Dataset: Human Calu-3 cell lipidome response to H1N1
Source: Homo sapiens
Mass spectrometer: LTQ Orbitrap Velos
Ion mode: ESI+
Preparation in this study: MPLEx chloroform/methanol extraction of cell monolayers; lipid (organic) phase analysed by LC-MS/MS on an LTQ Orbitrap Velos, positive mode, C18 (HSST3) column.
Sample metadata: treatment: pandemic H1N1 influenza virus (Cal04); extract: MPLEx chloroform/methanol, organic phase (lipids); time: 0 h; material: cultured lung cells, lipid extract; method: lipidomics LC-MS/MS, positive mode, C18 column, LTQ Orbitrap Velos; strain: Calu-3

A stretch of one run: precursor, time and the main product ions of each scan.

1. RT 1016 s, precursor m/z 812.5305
725.5358, 100;
605.5878, 86;
207.9266, 85;
627.5173, 58;
714.6869, 45;
795.6809, 10;
645.6459, 8;
794.6774, 7;
768.4995, 6;
727.0931, 4;
781.4044, 4;
625.5547, 3;
454.4006, 3;
709.1816, 3

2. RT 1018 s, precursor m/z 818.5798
633.6270, 100;
731.5608, 18;
800.4707, 9;
801.5092, 7;
774.0227, 5;
699.2988, 5;
774.9158, 5;
733.4392, 4;
508.4555, 4

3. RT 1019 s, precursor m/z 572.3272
184.0042, 100;
555.3252, 11;
554.2907, 10;
512.9256, 4

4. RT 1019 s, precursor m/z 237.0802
237.0762, 100;
116.9665, 56;
195.0333, 55;
134.9768, 6;
223.0606, 5;
105.0322, 2;
152.9871, 2

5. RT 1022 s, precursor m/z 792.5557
607.6809, 100;
606.6650, 25;
775.4144, 17;
605.6516, 15;
735.0211, 9;
715.1403, 7;
749.8472, 7;
731.0934, 7;
598.0995, 6;
693.0223, 6;
729.6016, 6;
778.4443, 6;
634.5402, 6;
651.6871, 6;
705.5012, 5;
525.1666, 5;
764.8812, 5;
593.5446, 4;
535.4808, 4;
504.4858, 4;
669.6179, 4;
565.8837, 4

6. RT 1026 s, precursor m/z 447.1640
391.1029, 100;
335.1363, 94;
279.1167, 24;
258.9823, 15;
271.1841, 13;
223.1489, 11;
215.0955, 11;
241.0887, 7;
429.3068, 6;
177.1090, 4;
159.1226, 3

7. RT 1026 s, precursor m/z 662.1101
198.1094, 100;
170.1151, 54;
547.0478, 11

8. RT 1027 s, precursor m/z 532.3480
375.1664, 100;
431.2278, 87;
487.2893, 30;
532.3455, 5;
319.1039, 5

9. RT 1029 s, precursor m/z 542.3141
483.2414, 100;
104.1057, 53;
146.9797, 10;
542.3135, 7;
337.2691, 5

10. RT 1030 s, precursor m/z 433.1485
98.9830, 100;
433.1472, 26;
210.9471, 11;
377.0864, 10;
208.9503, 9;
244.9939, 7;
117.0085, 7;
321.0245, 5;
147.1148, 5;
147.0185, 3

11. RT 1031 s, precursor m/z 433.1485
320.8685, 100;
322.8999, 69;
376.9692, 17;
415.2552, 12;
210.9622, 11;
318.8824, 11;
209.0034, 5

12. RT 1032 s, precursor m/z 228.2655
210.1490, 100;
211.1096, 35;
192.0619, 28;
168.1085, 25;
186.2011, 18;
170.0750, 15;
150.0805, 8;
85.0184, 8;
125.1236, 7;
111.0188, 7;
160.9493, 6;
174.1585, 5;
95.1020, 4

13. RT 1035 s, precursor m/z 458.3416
315.1758, 100;
133.0841, 86;
165.0886, 73;
121.0632, 67;
291.2277, 47;
209.1140, 34;
247.2021, 28;
177.1094, 14;
227.1239, 12;
147.0785, 10;
271.1507, 8;
441.3153, 8;
149.0942, 3

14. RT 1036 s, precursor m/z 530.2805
103.0376, 100;
389.2628, 63;
157.0472, 30;
203.1763, 24;
119.0839, 22;
269.2220, 13;
133.0993, 13;
330.2744, 12;
91.0530, 11;
95.0844, 11;
131.0838, 10;
105.0685, 9;
121.0994, 8;
157.0989, 8;
107.0840, 8;
117.0683, 8;
171.1144, 8;
93.0687, 8;
147.1147, 8;
145.0991, 6;
225.1085, 6;
161.1304, 5

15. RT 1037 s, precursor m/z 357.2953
316.8537, 100;
329.1309, 60;
328.0870, 45;
115.0374, 41;
267.9639, 32;
326.8484, 22;
227.9221, 17;
330.1340, 16;
341.0130, 15;
329.0952, 12;
105.0321, 11;
324.9819, 9;
287.0028, 8;
339.2279, 6;
205.0983, 5;
276.8107, 5;
219.1139, 5;
237.9163, 5;
91.0529, 4;
317.8540, 4;
235.0728, 3

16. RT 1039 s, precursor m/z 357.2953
245.1682, 100;
341.0088, 96;
339.2442, 41;
115.0051, 36;
227.1148, 18;
132.9729, 14;
340.1794, 12;
325.1556, 9;
219.0768, 6;
314.9886, 5;
301.1833, 5;
265.2456, 5;
283.0434, 4;
297.1049, 4;
322.3378, 4;
313.0214, 4;
205.0841, 4

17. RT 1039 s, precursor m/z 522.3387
184.0706, 100;
104.1057, 49;
522.3386, 48;
185.0742, 30;
186.0750, 21;
105.1089, 15;
504.3290, 14

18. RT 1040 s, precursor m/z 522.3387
504.3564, 100;
183.9794, 17;
505.2295, 17;
513.6982, 5;
184.9094, 4;
462.1978, 3;
461.3088, 3

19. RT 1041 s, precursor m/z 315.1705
117.0518, 100;
193.0907, 18;
297.1249, 12;
195.0655, 8;
121.0419, 3

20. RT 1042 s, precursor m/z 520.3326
184.0707, 100;
104.1058, 54;
520.3321, 18;
502.3216, 9

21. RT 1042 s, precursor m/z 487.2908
375.1665, 100;
319.1047, 19;
431.2278, 14

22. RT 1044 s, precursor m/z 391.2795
279.1228, 100;
148.9959, 81;
260.9994, 32;
113.0650, 31;
167.0142, 16;
195.0700, 12;
373.3103, 11;
71.1052, 9;
335.1487, 5;
177.0917, 3

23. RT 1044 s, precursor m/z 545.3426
133.0841, 100;
291.2278, 63;
165.0886, 49;
121.0632, 39;
247.2024, 34;
184.0705, 25;
209.1139, 22;
177.1094, 19;
147.0785, 18;
485.1963, 18;
207.9951, 16;
459.2420, 15;
403.2272, 14;
149.0938, 11;
167.9771, 10;
104.1056, 9;
339.2855, 9;
335.2535, 6;
163.1097, 6;
191.1060, 5;
131.0678, 4;
273.2157, 3

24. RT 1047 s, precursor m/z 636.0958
112.0743, 100;
172.0944, 68;
576.0739, 56;
636.0940, 11;
619.0684, 3

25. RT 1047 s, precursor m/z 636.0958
576.0709, 100;
619.0983, 95;
618.1788, 55;
601.0731, 44;
172.0293, 26;
573.1534, 5

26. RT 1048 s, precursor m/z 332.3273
332.3267, 100;
119.0841, 74;
212.2343, 20;
214.2498, 3

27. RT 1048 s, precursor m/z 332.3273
212.1978, 100;
119.0397, 73;
214.2007, 22;
290.2816, 7;
315.1878, 5

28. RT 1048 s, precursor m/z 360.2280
320.8501, 100;
119.0840, 43;
330.8449, 29;
269.9620, 23;
240.2658, 15;
271.9615, 12;
319.8561, 10;
164.1409, 9;
318.8519, 8;
229.9199, 7;
282.1154, 6;
332.6541, 5;
282.1499, 5;
231.9181, 4;
105.0830, 4;
109.9815, 4;
292.2161, 4;
239.9111, 3;
125.0946, 3

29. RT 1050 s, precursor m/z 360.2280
315.2037, 100;
343.1623, 64;
342.2471, 42;
314.0266, 17;
325.1215, 11;
331.1563, 11;
281.3036, 11;
254.0749, 11;
302.2331, 10;
247.2138, 10;
344.1398, 10;
270.2725, 9;
259.1710, 8;
318.2787, 8;
300.0427, 7;
100.1399, 7;
351.2813, 6;
263.1444, 6;
328.4015, 6;
304.1922, 6;
239.0457, 6;
322.1787, 6

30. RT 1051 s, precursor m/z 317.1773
118.0717, 100;
117.0683, 85;
119.0749, 28;
92.0565, 9;
91.0531, 8;
106.0847, 4

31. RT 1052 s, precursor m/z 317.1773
118.0077, 100;
117.0340, 72;
299.2639, 32;
119.0315, 30;
195.1151, 18;
194.1068, 15;
196.1515, 12;
197.1689, 5;
193.0538, 5

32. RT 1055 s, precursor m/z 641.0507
623.3956, 100;
502.5726, 76;
581.4771, 76;
622.3083, 61;
585.1602, 57;
556.1100, 55;
542.6688, 55;
501.5496, 49;
624.3526, 42;
583.4218, 40;
337.3026, 40;
543.6750, 38;
584.5145, 34;
528.4473, 32;
597.5234, 29;
511.1768, 28;
521.2014, 26;
577.6068, 26;
479.5258, 25;
541.2284, 23;
191.1035, 23;
555.3669, 23

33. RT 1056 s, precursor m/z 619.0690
601.1252, 100;
573.4059, 49;
574.4239, 29;
602.2941, 26;
534.1110, 12;
447.5147, 8;
561.4465, 7;
562.3542, 7;
243.2626, 6;
322.3331, 5;
559.0703, 5;
582.9439, 5;
547.8319, 5;
584.4844, 5;
291.2605, 4;
377.8800, 4;
277.9701, 4;
553.1346, 4;
327.2098, 3;
323.3104, 3;
448.3494, 3

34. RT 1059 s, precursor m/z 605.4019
265.2488, 100;
95.0844, 94;
109.0998, 81;
97.0999, 61;
135.1151, 58;
123.1152, 50;
267.2645, 48;
121.0996, 47;
111.1154, 44;
247.2382, 25;
149.1301, 23;
137.1307, 22;
133.0841, 19;
306.2467, 16;
151.1460, 13;
107.0840, 12;
165.1619, 12;
163.1457, 10;
93.0686, 10;
249.2538, 8;
165.0888, 7;
153.1248, 7

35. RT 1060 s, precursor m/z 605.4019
547.3578, 100;
588.4400, 61;
587.5515, 18;
546.3724, 14;
569.1881, 14;
265.2351, 9;
442.3216, 4;
545.0874, 4;
570.3585, 3;
520.2183, 3;
589.2679, 3;
321.3025, 3;
532.3511, 3

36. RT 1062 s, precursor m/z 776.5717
591.5979, 100;
759.6230, 35;
590.0104, 9;
718.5251, 8;
734.5095, 7;
741.1871, 7;
749.9984, 7;
655.6089, 6;
184.0482, 5;
733.5079, 5;
530.3191, 4;
488.2852, 4;
691.4128, 4;
758.6978, 4;
512.5455, 4;
491.2619, 4;
568.0753, 4;
745.3973, 4;
592.5297, 3;
665.5154, 3

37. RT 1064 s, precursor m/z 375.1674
319.0702, 100;
357.2107, 17;
239.2357, 11;
240.1516, 6;
263.0777, 5;
358.2728, 4;
256.2604, 3

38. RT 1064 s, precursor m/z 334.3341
334.3332, 100;
120.0872, 21;
119.0840, 17;
121.0906, 6;
213.2376, 6;
214.2405, 3;
212.2344, 2;
215.2532, 1;
216.2572, 1

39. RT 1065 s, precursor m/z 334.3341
213.1992, 100;
316.3490, 87;
120.0825, 80;
214.2384, 69;
119.0597, 63;
317.2410, 56;
215.1943, 36;
212.2383, 27;
276.2529, 15;
293.1243, 12;
257.0642, 12;
216.2397, 10;
324.2233, 9;
277.3426, 9;
164.1714, 8;
196.0527, 7;
275.0653, 7;
271.1999, 6;
113.0217, 6;
272.1087, 6;
131.0801, 6;
250.0413, 6

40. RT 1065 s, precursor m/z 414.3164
344.9716, 100;
326.9615, 34;
271.1495, 12;
165.0887, 9;
326.9222, 7;
111.0425, 6;
121.0629, 6;
133.0842, 4;
302.1399, 4;
129.0530, 4;
301.1352, 4;
128.9518, 3;
325.2697, 3

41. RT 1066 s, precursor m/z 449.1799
117.0085, 100;
147.0186, 36;
243.0150, 21;
165.0287, 18;
149.0341, 10;
179.0445, 8;
213.0042, 8;
97.0036, 7;
159.0183, 6;
361.0909, 5;
215.0802, 4;
211.0491, 4;
210.9889, 3;
147.1148, 3

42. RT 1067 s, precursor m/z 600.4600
133.0842, 100;
177.1096, 31;
415.2482, 14;
184.0709, 8;
221.1352, 6;
117.0894, 5;
371.2228, 4;
257.2438, 4;
131.0688, 3

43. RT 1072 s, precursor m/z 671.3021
653.3356, 100;
597.3786, 25;
615.2814, 14

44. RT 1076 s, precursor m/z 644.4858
133.0842, 100;
177.1096, 27;
117.0895, 12;
257.2434, 5;
97.1000, 5;
131.0683, 5;
99.1157, 4;
221.1346, 3

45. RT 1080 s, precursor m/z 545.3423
527.4127, 100;
528.2999, 47;
485.2936, 29;
526.4539, 26;
399.7021, 19;
423.4720, 18;
500.4712, 17;
537.3690, 17;
184.0402, 15;
509.3075, 14;
487.0784, 14;
486.3531, 13;
457.9022, 12;
215.0970, 11;
363.2760, 11;
482.1762, 10;
469.3636, 10;
470.4171, 10;
483.6888, 9;
271.1857, 9;
471.2369, 9;
407.3782, 9

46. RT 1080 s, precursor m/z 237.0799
195.0334, 100;
116.9666, 79;
133.0631, 14;
134.9769, 10;
237.0802, 6;
117.0684, 5

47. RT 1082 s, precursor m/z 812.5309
605.5748, 100;
725.5177, 97;
207.9098, 76;
627.5831, 66;
714.6144, 40;
645.5500, 14;
528.3744, 7;
795.3977, 5;
752.1600, 4;
794.4829, 4;
546.2750, 4;
726.4109, 3;
792.5632, 3

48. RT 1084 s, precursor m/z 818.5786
633.6976, 100;
801.6431, 40;
731.6001, 23;
800.6401, 13;
758.1649, 7;
733.0338, 5;
759.3538, 4;
632.5706, 4;
702.4967, 4;
574.2329, 3;
552.3215, 3;
755.4620, 3;
219.1400, 3

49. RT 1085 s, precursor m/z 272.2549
255.2247, 100;
254.2115, 16;
236.2313, 3

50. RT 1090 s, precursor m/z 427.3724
111.0425, 100;
129.0528, 58;
101.0584, 49;
95.0844, 8;
105.0321, 7;
109.0998, 5;
269.2081, 5;
225.2177, 4;
123.1153, 4;
147.0627, 4;
371.0496, 4;
185.0777, 3

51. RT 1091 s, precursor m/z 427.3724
269.1846, 100;
287.1927, 24;
129.0092, 14;
409.3008, 7;
371.0048, 6;
110.9907, 5;
410.2883, 4;
141.1471, 4;
327.3872, 4;
185.0886, 3

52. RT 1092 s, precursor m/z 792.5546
607.6113, 100;
775.5471, 33;
605.6489, 18;
606.7902, 12;
774.5447, 10;
705.6379, 8;
608.2687, 7;
559.8730, 6;
733.5436, 5;
734.3285, 4;
401.1150, 4;
756.6661, 4;
748.1157, 4;
399.1872, 3;
690.2344, 3

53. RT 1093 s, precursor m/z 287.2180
177.1111, 100;
269.2371, 50;
270.1991, 10;
161.1853, 5;
199.1353, 5;
227.0406, 5;
230.1328, 5;
225.0230, 4;
255.2204, 4;
245.1107, 3

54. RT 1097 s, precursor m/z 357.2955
245.1229, 100;
339.1420, 59;
114.9604, 29;
237.0981, 21;
132.9437, 20;
227.0999, 17;
113.1139, 9;
340.1557, 7;
297.2078, 7;
311.2401, 5;
321.2661, 5;
341.0988, 4;
219.1369, 4;
217.0951, 4;
301.1956, 3

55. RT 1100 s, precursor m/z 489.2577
433.2046, 100;
471.3732, 59;
429.2656, 38;
472.3863, 36;
431.2391, 34;
432.3774, 27;
430.4343, 20;
480.9564, 18;
444.6922, 15;
401.1308, 14;
480.2697, 11;
428.3304, 10;
376.2028, 9;
443.3237, 9;
405.1208, 8;
377.2916, 8;
417.3770, 7;
461.7551, 6;
473.1379, 6;
353.0817, 5;
403.9991, 5;
388.3116, 5

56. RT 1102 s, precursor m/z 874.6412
689.6979, 100;
787.5238, 32;
856.5009, 13;
590.3158, 13;
788.8285, 5;
575.7888, 4;
793.4796, 4;
789.8136, 4;
857.7065, 3;
603.6971, 3

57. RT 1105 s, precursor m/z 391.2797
279.0843, 100;
148.9615, 80;
113.0810, 29;
261.1728, 21;
166.9522, 18;
373.2714, 6

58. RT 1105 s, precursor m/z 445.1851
445.1840, 100;
389.1226, 15;
279.1107, 12;
271.2018, 12;
223.0486, 11;
215.1399, 8;
333.0607, 6;
335.1726, 6;
257.0303, 3;
159.0781, 3;
213.1607, 3;
243.1711, 2;
297.1208, 2;
359.0232, 2;
193.0387, 2;
111.0192, 2;
341.0132, 1;
175.0490, 1;
241.0588, 1;
147.1148, 1;
241.1917, 1;
121.0997, 1

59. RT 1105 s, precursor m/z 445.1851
389.1157, 100;
335.1643, 67;
271.1770, 34;
241.1439, 20;
333.0685, 16;
215.0491, 14;
279.0629, 12;
353.2720, 8;
158.9790, 3;
243.1525, 3;
427.2913, 3

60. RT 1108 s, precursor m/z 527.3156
510.2080, 100;
191.0511, 48;
454.1141, 46;
398.1013, 45
